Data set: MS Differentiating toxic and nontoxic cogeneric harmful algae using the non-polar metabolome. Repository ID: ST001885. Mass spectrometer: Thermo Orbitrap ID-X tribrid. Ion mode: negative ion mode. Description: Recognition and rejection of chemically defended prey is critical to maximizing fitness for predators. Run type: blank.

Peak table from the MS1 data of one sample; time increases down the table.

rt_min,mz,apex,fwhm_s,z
5.70,997.971,7.5e4,8,-
5.70,418.996,5.3e4,17,-
5.71,665.493,1.0e5,7,-
5.71,223.029,8.9e4,4,-
5.71,351.008,7.4e4,7,-
5.71,619.503,4.9e4,6,-
5.71,1022.993,4.9e4,6,-
5.71,597.054,4.9e4,21,-
5.71,527.016,4.7e4,51,-
5.71,779.051,4.7e4,12,-
5.71,1331.233,4.6e4,4,1
5.71,235.000,4.4e4,15,-
5.71,354.999,4.3e4,47,-
5.71,1021.989,4.2e4,4,-
5.72,165.041,7.9e4,4,-
5.72,1359.305,7.0e4,4,1
5.72,1264.301,6.9e4,5,1
5.72,577.011,4.2e4,33,-
5.72,697.011,4.2e4,20,-
5.73,595.541,6.4e4,6,-
5.73,395.015,4.0e4,16,-
5.75,666.496,4.4e4,7,-
5.75,1337.199,4.1e4,6,-
5.75,383.014,5.1e4,6,-
5.75,298.996,4.9e4,20,-
5.75,677.042,4.5e4,41,-
5.75,331.002,4.3e4,7,-
5.76,633.619,6.1e4,5,-
5.76,765.036,4.2e4,14,-
5.77,983.540,5.7e4,6,1
5.77,339.008,5.0e4,15,-
5.77,356.998,5.0e4,9,-
5.77,380.999,4.2e4,20,-
5.78,725.043,4.2e4,23,-
5.79,182.988,5.1e4,8,-
5.79,388.985,4.2e4,32,-
5.80,336.992,4.5e4,7,-
5.80,659.051,4.4e4,8,-
5.81,403.021,4.1e4,25,-
5.85,501.020,4.2e4,9,-
